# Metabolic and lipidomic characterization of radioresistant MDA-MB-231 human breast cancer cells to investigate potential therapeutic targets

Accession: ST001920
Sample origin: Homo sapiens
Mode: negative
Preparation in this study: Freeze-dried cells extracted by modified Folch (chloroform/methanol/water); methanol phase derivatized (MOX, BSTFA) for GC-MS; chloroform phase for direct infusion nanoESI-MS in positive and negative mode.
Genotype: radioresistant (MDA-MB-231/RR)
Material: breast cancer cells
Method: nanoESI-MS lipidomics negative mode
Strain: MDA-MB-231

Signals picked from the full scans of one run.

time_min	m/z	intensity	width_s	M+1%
0.75	886.6	6.4e3	1	-
0.75	537.8	4.4e3	1	-
0.75	580.7	3.9e3	4	-
0.75	510.3	2.9e3	5	-
0.75	569.2	2.9e3	3	-
0.75	539.2	6.4e3	3	-
0.75	747.7	6.4e3	2	-
0.75	761.6	4.7e3	2	-
0.75	832.0	3.7e3	10	-
0.75	1067.5	3.6e3	15	-
0.75	1062.1	2.7e3	11	93
0.75	596.6	5.3e3	2	-
0.75	863.6	4.4e3	6	-
0.75	1059.2	4.4e3	1	59
0.75	631.1	4.1e3	3	-
0.75	549.0	3.9e3	3	-
0.75	749.6	3.7e3	2	-
0.75	812.4	3.0e3	6	-
0.76	888.0	5.0e3	1	-
0.76	614.3	4.0e3	1	-
0.76	600.2	3.3e3	5	-
0.76	1042.6	3.3e3	2	-
0.76	609.3	6.4e3	5	-
0.76	538.9	6.0e3	2	-
0.76	819.4	4.5e3	5	-
0.76	511.3	4.0e3	1	-
0.76	750.4	3.8e3	3	-
0.76	533.0	3.4e3	8	-
0.76	618.2	3.1e3	5	-
0.76	556.9	5.2e3	4	-
0.76	806.9	4.2e3	2	-
0.76	580.2	4.2e3	8	-
0.76	762.4	3.5e3	8	-
0.76	593.2	3.3e3	11	-
0.76	1065.6	3.2e3	4	-
0.76	864.6	2.9e3	3	75
0.76	746.5	2.9e3	2	-
0.76	866.6	2.8e3	5	63
0.76	745.6	2.8e3	3	-
0.76	556.1	2.7e3	3	-
